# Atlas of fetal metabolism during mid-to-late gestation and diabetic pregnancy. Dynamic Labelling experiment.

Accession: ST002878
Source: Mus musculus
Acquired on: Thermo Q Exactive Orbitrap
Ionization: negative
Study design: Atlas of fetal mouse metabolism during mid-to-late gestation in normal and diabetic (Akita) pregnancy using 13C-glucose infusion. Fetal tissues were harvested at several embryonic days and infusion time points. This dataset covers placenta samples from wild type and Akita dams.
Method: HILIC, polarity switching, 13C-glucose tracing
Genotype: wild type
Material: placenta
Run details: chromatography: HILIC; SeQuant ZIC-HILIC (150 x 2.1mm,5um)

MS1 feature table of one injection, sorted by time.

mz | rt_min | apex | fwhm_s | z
123.0073 | 9.54 | 1.8e4 | 39 | -
199.0964 | 9.54 | 1.5e4 | 351 | -
685.0048 | 9.59 | 2.1e5 | 16 | 1
289.1147 | 9.59 | 1.8e5 | 13 | -
549.9511 | 9.59 | 1.8e5 | 20 | -
111.0186 | 9.59 | 8.1e4 | 20 | -
669.0201 | 9.59 | 7.9e4 | 16 | -
338.9877 | 9.59 | 6.8e4 | 16 | -
522.0400 | 9.59 | 6.6e4 | 13 | -
222.0608 | 9.59 | 5.5e4 | 13 | -
262.9931 | 9.59 | 5.2e4 | 13 | -
78.9553 | 9.59 | 5.2e4 | 20 | -
453.0192 | 9.59 | 5.0e4 | 13 | -
152.0061 | 9.59 | 4.9e4 | 13 | -
739.0560 | 9.59 | 4.8e4 | 16 | -
240.5466 | 9.59 | 4.2e4 | 13 | -
669.9088 | 9.59 | 3.7e4 | 20 | -
360.9694 | 9.59 | 3.3e4 | 13 | -
396.0772 | 9.59 | 2.7e4 | 13 | -
565.9250 | 9.59 | 2.6e4 | 13 | -
133.9903 | 9.59 | 2.1e4 | 78 | -
571.9325 | 9.59 | 1.8e4 | 16 | -
230.9959 | 9.65 | 2.0e5 | 20 | -
609.0095 | 9.65 | 1.1e5 | 16 | -
706.9865 | 9.65 | 9.7e4 | 16 | -
323.0275 | 9.65 | 6.8e4 | 20 | -
104.0339 | 9.65 | 5.7e4 | 16 | -
504.0829 | 9.65 | 5.7e4 | 16 | -
398.9543 | 9.65 | 2.3e4 | 23 | -
388.9647 | 9.70 | 1.5e5 | 33 | 1
480.9709 | 9.70 | 1.4e5 | 13 | -
424.9759 | 9.70 | 1.2e5 | 13 | -
316.9800 | 9.70 | 6.7e4 | 33 | -
364.0811 | 9.70 | 6.0e4 | 13 | -
522.9522 | 9.70 | 5.7e4 | 13 | -
338.8860 | 9.70 | 5.3e4 | 67 | -
466.9415 | 9.70 | 4.7e4 | 30 | -
260.9094 | 9.70 | 4.3e4 | 83 | -
387.9684 | 9.70 | 4.2e4 | 33 | -
767.2439 | 9.70 | 2.0e4 | 16 | -
103.9976 | 9.70 | 1.7e4 | 244 | -
178.9170 | 9.70 | 1.4e4 | 37 | -
536.0672 | 9.76 | 1.6e5 | 13 | -
384.0316 | 9.76 | 1.6e5 | 13 | -
254.9905 | 9.76 | 1.1e5 | 16 | -
271.9993 | 9.76 | 9.7e4 | 16 | -
308.9777 | 9.76 | 7.9e4 | 13 | -
482.0084 | 9.76 | 6.5e4 | 13 | -
440.0267 | 9.76 | 6.2e4 | 13 | -
330.9009 | 9.76 | 6.0e4 | 30 | -
211.0002 | 9.76 | 5.4e4 | 13 | -
235.9123 | 9.76 | 4.0e4 | 27 | -
150.0216 | 9.76 | 3.8e4 | 13 | -
357.0696 | 9.76 | 3.7e4 | 13 | -
313.0340 | 9.76 | 3.5e4 | 40 | -
314.9648 | 9.76 | 3.3e4 | 30 | -
253.9230 | 9.76 | 2.1e4 | 27 | -
298.8764 | 9.76 | 1.9e4 | 37 | -
428.0148 | 9.76 | 1.3e4 | 34 | -
312.8904 | 9.81 | 1.5e5 | 30 | -
387.1069 | 9.81 | 1.4e5 | 17 | -
450.1288 | 9.81 | 8.5e4 | 13 | -
281.0037 | 9.81 | 8.3e4 | 13 | -
431.0965 | 9.81 | 7.9e4 | 17 | -
402.0795 | 9.81 | 6.7e4 | 13 | -
294.8796 | 9.81 | 6.2e4 | 30 | -
286.0125 | 9.81 | 6.1e4 | 50 | -
325.0702 | 9.81 | 3.3e4 | 20 | -
274.8716 | 9.81 | 2.8e4 | 23 | -
259.0122 | 9.81 | 2.0e4 | 27 | -
313.8900 | 9.81 | 1.9e4 | 27 | -
172.9914 | 9.81 | 1.7e4 | 34 | -
272.0882 | 9.81 | 1.4e4 | 16 | -
265.0420 | 9.87 | 2.2e5 | 13 | -
378.9802 | 9.87 | 1.8e5 | 13 | -
195.9047 | 9.87 | 1.6e5 | 13 | -
209.0293 | 9.87 | 1.6e5 | 34 | -
519.0505 | 9.87 | 1.4e5 | 13 | -
356.9984 | 9.87 | 1.4e5 | 17 | -
340.9392 | 9.87 | 1.3e5 | 24 | -
199.0001 | 9.87 | 1.3e5 | 13 | -
244.9516 | 9.87 | 1.3e5 | 20 | -
134.8933 | 9.87 | 1.2e5 | 16 | -
414.9760 | 9.87 | 1.2e5 | 17 | -
262.0319 | 9.87 | 1.1e5 | 13 | -
166.9738 | 9.87 | 7.1e4 | 17 | -
416.9646 | 9.87 | 6.8e4 | 13 | -
300.9778 | 9.87 | 6.6e4 | 13 | -
160.9608 | 9.87 | 6.5e4 | 13 | -
117.9273 | 9.87 | 6.3e4 | 10 | -
212.9537 | 9.87 | 6.0e4 | 13 | -
138.9788 | 9.87 | 5.7e4 | 13 | -
447.0614 | 9.87 | 5.3e4 | 13 | -
192.9103 | 9.87 | 5.3e4 | 13 | -
238.9096 | 9.87 | 4.7e4 | 33 | -
168.9895 | 9.87 | 4.7e4 | 13 | -
273.8826 | 9.87 | 4.7e4 | 10 | -
445.0141 | 9.87 | 4.6e4 | 10 | -
470.1089 | 9.87 | 4.0e4 | 13 | -
350.8594 | 9.87 | 3.7e4 | 10 | -
114.9334 | 9.87 | 2.9e4 | 16 | -
215.0549 | 9.87 | 2.8e4 | 68 | -
418.9168 | 9.87 | 2.5e4 | 17 | -
351.0988 | 9.87 | 1.7e4 | 37 | -
158.0809 | 9.92 | 1.5e5 | 13 | -
202.0711 | 9.92 | 9.6e4 | 13 | -
228.0504 | 9.92 | 7.9e4 | 13 | -
118.9972 | 9.92 | 6.4e4 | 13 | -
205.0343 | 9.92 | 4.5e4 | 13 | -
149.0079 | 9.92 | 3.8e4 | 20 | -
175.0236 | 9.92 | 3.8e4 | 20 | -
390.8673 | 9.92 | 2.5e4 | 23 | -
372.8567 | 9.92 | 2.3e4 | 23 | -
515.1103 | 9.92 | 2.1e4 | 13 | -
925.2420 | 9.92 | 2.1e4 | 17 | -
184.0603 | 9.92 | 1.8e4 | 61 | -
325.1834 | 9.92 | 1.8e4 | 338 | -
235.9908 | 9.92 | 1.4e4 | 20 | -
201.9851 | 9.92 | 1.2e4 | 30 | -
300.8841 | 9.92 | 1.1e4 | 17 | -
742.0664 | 9.98 | 1.9e5 | 14 | -
316.0334 | 9.98 | 1.3e5 | 14 | -
274.1403 | 9.98 | 9.2e4 | 14 | -
201.1346 | 9.98 | 7.8e4 | 17 | -
196.9278 | 9.98 | 5.8e4 | 47 | -
254.0333 | 9.98 | 5.2e4 | 17 | -
263.0408 | 9.98 | 4.3e4 | 34 | -
295.9657 | 9.98 | 3.2e4 | 30 | -
201.0757 | 9.98 | 1.8e4 | 58 | -
218.9098 | 9.98 | 1.3e4 | 37 | -
94.9824 | 9.98 | 1.3e4 | 30 | -
187.9946 | 10.03 | 1.8e5 | 20 | -
288.9587 | 10.03 | 1.8e5 | 17 | -
827.2656 | 10.03 | 1.7e5 | 20 | 1
366.9356 | 10.03 | 1.5e5 | 14 | -
232.9238 | 10.03 | 8.6e4 | 34 | -
154.9738 | 10.03 | 6.9e4 | 14 | -
224.9148 | 10.03 | 6.7e4 | 44 | -
304.9183 | 10.03 | 5.7e4 | 14 | -
228.9487 | 10.03 | 5.6e4 | 17 | -
392.0760 | 10.03 | 4.8e4 | 14 | -
326.9255 | 10.03 | 4.7e4 | 13 | -
349.0531 | 10.03 | 4.6e4 | 24 | -
304.9437 | 10.03 | 4.4e4 | 13 | -
158.9427 | 10.03 | 4.4e4 | 77 | -
215.0462 | 10.03 | 4.1e4 | 50 | -
307.9944 | 10.03 | 3.8e4 | 44 | -
167.9431 | 10.03 | 2.6e4 | 77 | -
849.2476 | 10.03 | 2.4e4 | 17 | -
311.1679 | 10.03 | 2.2e4 | 50 | -
322.9289 | 10.03 | 2.1e4 | 14 | -
335.9012 | 10.03 | 1.8e4 | 34 | -
114.9347 | 10.03 | 1.8e4 | 20 | -
331.0709 | 10.03 | 1.7e4 | 31 | -
300.9019 | 10.03 | 1.7e4 | 41 | -
300.0388 | 10.03 | 1.6e4 | 23 | -
347.9864 | 10.03 | 1.6e4 | 27 | -
396.8640 | 10.03 | 1.4e4 | 28 | -
166.0601 | 10.03 | 1.3e4 | 34 | -
243.0865 | 10.03 | 1.3e4 | 17 | -
206.9665 | 10.09 | 1.7e5 | 17 | -
168.9800 | 10.09 | 9.4e4 | 17 | -
261.0725 | 10.09 | 8.8e4 | 13 | -
288.0831 | 10.09 | 5.5e4 | 17 | -
307.1504 | 10.09 | 4.0e4 | 24 | -
174.9533 | 10.09 | 3.0e4 | 37 | -
103.0023 | 10.09 | 2.5e4 | 27 | -
236.9208 | 10.09 | 2.5e4 | 41 | -
258.9028 | 10.09 | 2.0e4 | 34 | -
189.0757 | 10.09 | 1.8e4 | 34 | -
292.8909 | 10.09 | 1.8e4 | 31 | -
229.0708 | 10.09 | 1.7e4 | 34 | -
141.0015 | 10.09 | 1.4e4 | 20 | -
337.8985 | 10.09 | 1.4e4 | 24 | -
211.9955 | 10.15 | 1.2e5 | 14 | -
390.9802 | 10.15 | 1.1e5 | 24 | -
122.9662 | 10.15 | 7.1e4 | 47 | -
228.9310 | 10.15 | 6.5e4 | 38 | -
162.9589 | 10.15 | 6.2e4 | 31 | -
330.0221 | 10.15 | 5.6e4 | 14 | -
200.9852 | 10.15 | 4.8e4 | 20 | -
188.9382 | 10.15 | 4.5e4 | 41 | -
173.9563 | 10.15 | 4.4e4 | 34 | -
194.9390 | 10.15 | 3.9e4 | 37 | -
929.2969 | 10.15 | 3.5e4 | 21 | -
155.9456 | 10.15 | 3.2e4 | 34 | -
320.8944 | 10.15 | 3.2e4 | 37 | -
360.8682 | 10.15 | 2.7e4 | 41 | -
389.9839 | 10.15 | 2.6e4 | 31 | -
198.9355 | 10.15 | 2.5e4 | 41 | -
244.9050 | 10.15 | 2.4e4 | 28 | -
256.8949 | 10.15 | 2.1e4 | 41 | -
174.0396 | 10.15 | 2.1e4 | 43 | -
264.9077 | 10.15 | 2.1e4 | 27 | -
156.9428 | 10.15 | 1.8e4 | 34 | -
138.9401 | 10.15 | 1.7e4 | 37 | -
290.0285 | 10.15 | 1.6e4 | 31 | -
187.0601 | 10.15 | 1.6e4 | 44 | -
240.8888 | 10.15 | 1.6e4 | 37 | -
260.9172 | 10.15 | 1.2e4 | 20 | -
